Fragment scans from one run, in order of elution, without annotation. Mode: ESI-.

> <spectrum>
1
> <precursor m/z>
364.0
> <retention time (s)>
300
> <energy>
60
m/e,I(rel)
79.0,17
159.0,12
277.3,24
279.3,37
297.2,7
297.2,10
307.1,100
318.3,11
320.3,15
321.3,9
323.3,25
349.2,57
364.2,43
364.3,74

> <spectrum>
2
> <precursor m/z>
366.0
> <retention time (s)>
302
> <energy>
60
m/e,I(rel)
79.0,4
279.3,6
297.2,2
307.1,100
308.1,3
308.1,2
323.3,4
349.2,60
350.2,3
364.2,5
364.3,10
366.2,5

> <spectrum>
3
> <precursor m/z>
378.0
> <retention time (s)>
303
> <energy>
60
m/e,I(rel)
79.0,17
105.0,32
105.6,11
113.0,11
115.2,13
115.2,12
145.8,14
169.0,18
175.0,100
301.3,18
311.2,81
320.3,19
375.2,30
378.2,40

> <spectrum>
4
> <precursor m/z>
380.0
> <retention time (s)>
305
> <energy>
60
m/e,I(rel)
93.3,8
105.6,8
115.2,10
145.8,10
175.0,100
263.2,21
277.3,8
304.3,14
311.2,74
312.2,14
320.3,12
333.2,9
348.3,10
378.2,13

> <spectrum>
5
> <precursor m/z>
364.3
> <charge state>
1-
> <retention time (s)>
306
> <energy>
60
m/e,I(rel)
79.0,7
121.1,6
159.0,10
277.3,30
278.3,7
279.3,59
280.3,6
318.3,13
320.3,16
321.2,11
323.3,47
362.3,7
364.2,20
364.3,100

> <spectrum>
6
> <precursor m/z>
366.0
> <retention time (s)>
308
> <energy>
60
m/e,I(rel)
79.0,3
278.3,2
279.3,31
280.3,6
297.2,4
307.1,100
320.3,7
323.3,22
324.3,5
349.2,58
364.2,4
364.3,40
366.2,3

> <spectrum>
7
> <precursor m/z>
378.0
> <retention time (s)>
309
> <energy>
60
m/e,I(rel)
77.1,29
93.3,35
105.0,63
105.6,33
115.2,40
115.2,30
145.8,42
175.0,100
301.3,29
320.3,78
375.2,81
378.2,41
378.3,27
378.3,34

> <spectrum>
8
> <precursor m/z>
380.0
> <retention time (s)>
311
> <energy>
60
m/e,I(rel)
98.0,20
175.0,100
263.2,10
263.3,20
277.3,22
304.3,89
311.2,58
312.2,11
318.3,10
320.3,27
348.3,61
362.3,14
378.3,9
380.3,14

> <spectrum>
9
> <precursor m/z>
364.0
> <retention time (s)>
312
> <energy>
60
m/e,I(rel)
96.0,4
121.1,4
277.3,19
278.3,3
279.3,80
302.3,2
318.3,7
320.3,21
321.2,4
323.3,63
362.3,3
364.2,3
364.3,100

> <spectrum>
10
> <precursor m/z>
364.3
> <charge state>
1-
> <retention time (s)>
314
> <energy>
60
m/e,I(rel)
96.0,5
277.3,3
278.3,4
279.3,94
280.3,17
302.3,2
307.1,21
320.3,23
321.3,4
323.3,71
324.3,16
349.2,12
364.2,2
364.3,100

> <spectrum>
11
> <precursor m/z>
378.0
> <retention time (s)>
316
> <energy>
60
m/e,I(rel)
77.1,22
93.3,25
105.0,36
105.6,26
115.2,30
115.2,21
145.8,31
276.3,21
302.3,21
320.3,100
375.2,68
378.2,28
378.3,40
378.3,32

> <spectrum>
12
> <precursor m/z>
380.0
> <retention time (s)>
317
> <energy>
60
m/e,I(rel)
145.8,8
175.0,100
263.3,22
302.3,10
304.3,79
311.2,81
320.3,32
346.3,9
348.3,64
377.3,10
377.3,18
378.2,9
378.3,11
380.3,11

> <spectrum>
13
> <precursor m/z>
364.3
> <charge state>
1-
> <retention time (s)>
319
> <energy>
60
m/e,I(rel)
115.2,4
121.1,7
145.8,4
159.0,10
277.3,34
278.3,6
279.3,84
318.3,12
320.3,20
321.2,8
323.3,69
362.3,6
364.2,11
364.3,100

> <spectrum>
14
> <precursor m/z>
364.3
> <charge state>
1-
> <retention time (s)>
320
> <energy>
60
m/e,I(rel)
263.3,13
278.3,8
279.3,92
280.3,19
290.3,49
297.2,9
307.1,63
320.3,21
323.3,66
324.3,15
334.3,31
349.2,38
364.2,11
364.3,100

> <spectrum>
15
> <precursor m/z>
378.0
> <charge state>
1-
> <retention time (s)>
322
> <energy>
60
m/e,I(rel)
77.1,36
77.1,33
93.3,37
93.3,32
105.6,46
115.2,46
115.2,36
145.8,51
293.3,47
302.3,42
346.3,36
375.2,81
378.2,47
378.3,100

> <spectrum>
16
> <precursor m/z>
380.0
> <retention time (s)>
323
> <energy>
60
m/e,I(rel)
145.8,2
175.0,18
263.3,28
302.3,2
304.3,100
311.2,11
348.3,71
377.3,3
377.3,9
378.3,3

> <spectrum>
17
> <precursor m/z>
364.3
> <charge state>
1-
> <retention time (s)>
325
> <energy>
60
m/e,I(rel)
121.1,8
159.0,19
277.3,48
279.3,89
280.3,9
318.3,20
318.3,14
320.3,22
321.2,10
323.3,72
362.3,11
362.3,20
364.2,15
364.3,100

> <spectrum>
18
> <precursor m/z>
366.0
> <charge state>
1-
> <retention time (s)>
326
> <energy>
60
m/e,I(rel)
249.2,12
263.3,39
279.3,58
280.3,11
290.3,92
297.2,10
304.3,11
307.1,100
320.3,13
323.3,43
334.3,45
349.2,56
363.3,10
364.3,58

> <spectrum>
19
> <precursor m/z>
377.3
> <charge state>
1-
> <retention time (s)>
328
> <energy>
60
m/e,I(rel)
77.1,4
93.3,4
93.3,4
101.3,4
105.0,5
105.6,5
115.2,4
115.2,6
115.2,5
145.8,6
293.3,7
332.3,14
377.3,10
377.3,100

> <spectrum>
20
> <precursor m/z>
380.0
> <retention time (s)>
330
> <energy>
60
m/e,I(rel)
263.3,31
304.3,100
348.3,72

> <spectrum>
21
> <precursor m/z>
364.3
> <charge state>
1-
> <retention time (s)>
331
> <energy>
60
m/e,I(rel)
92.9,13
159.0,31
277.3,36
279.3,61
297.2,19
307.1,66
318.3,13
318.3,31
320.3,15
323.3,48
349.2,40
362.3,41
364.2,25
364.3,100

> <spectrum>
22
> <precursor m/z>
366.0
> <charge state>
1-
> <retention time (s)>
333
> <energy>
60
m/e,I(rel)
79.0,9
103.0,9
249.2,12
263.3,22
279.3,30
290.3,24
297.2,12
307.1,100
323.3,20
334.3,11
349.2,60
364.2,11
364.3,39
366.2,11

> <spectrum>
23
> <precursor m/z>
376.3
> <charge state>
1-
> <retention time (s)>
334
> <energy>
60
m/e,I(rel)
93.3,8
93.3,8
105.0,28
105.6,8
115.2,11
115.2,8
145.8,11
172.9,8
175.0,69
293.3,17
311.2,52
332.3,66
333.3,19
376.3,100

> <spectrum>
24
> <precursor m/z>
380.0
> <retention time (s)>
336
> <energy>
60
m/e,I(rel)
175.0,15
263.3,28
304.3,100
311.2,9
348.3,71
377.3,4
377.3,2

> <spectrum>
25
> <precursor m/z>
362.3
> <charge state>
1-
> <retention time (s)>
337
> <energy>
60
m/e,I(rel)
79.0,6
159.0,20
277.3,24
279.3,41
297.2,7
307.1,20
318.3,10
318.3,76
319.3,16
320.3,9
321.2,6
323.3,30
349.2,9
362.3,100

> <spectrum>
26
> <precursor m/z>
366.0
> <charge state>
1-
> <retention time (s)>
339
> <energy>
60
m/e,I(rel)
92.9,5
249.2,7
263.3,6
279.3,17
290.3,14
307.1,100
308.1,7
308.1,5
323.3,12
334.3,6
349.2,57
350.2,6
363.3,7
364.3,22

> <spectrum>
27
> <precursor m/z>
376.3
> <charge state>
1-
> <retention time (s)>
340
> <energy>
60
m/e,I(rel)
77.1,3
77.1,3
93.3,3
101.3,3
105.0,9
105.6,3
115.2,3
115.2,4
115.2,3
145.8,4
175.0,10
332.3,75
333.3,18
376.3,100

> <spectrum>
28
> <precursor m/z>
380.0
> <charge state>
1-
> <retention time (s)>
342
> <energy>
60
m/e,I(rel)
93.3,4
115.2,5
115.2,4
145.8,5
175.0,72
245.0,8
263.3,27
304.3,100
305.3,7
311.2,20
333.3,9
348.3,65
349.3,4
377.3,14

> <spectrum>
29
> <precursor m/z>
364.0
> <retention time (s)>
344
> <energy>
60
m/e,I(rel)
92.9,9
103.0,8
105.6,4
115.2,5
145.8,5
159.0,13
277.3,4
279.3,7
297.2,6
307.1,100
323.3,5
349.2,58
364.2,8
364.3,11

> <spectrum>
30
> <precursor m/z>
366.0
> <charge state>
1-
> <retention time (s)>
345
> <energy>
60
m/e,I(rel)
79.0,4
92.9,7
103.0,7
145.8,3
297.2,4
307.1,100
308.1,9
308.1,5
349.2,58
350.2,5
350.2,5
364.2,6
364.3,5
366.2,6

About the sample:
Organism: Homo sapiens
Acquired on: Thermo Scientific LTQ Orbitrap XL
Material: serum
Clinical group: sepsis-induced direct ARDS
Method: S1P LC-MS/MS
Sample: factor: pARDS
Dataset: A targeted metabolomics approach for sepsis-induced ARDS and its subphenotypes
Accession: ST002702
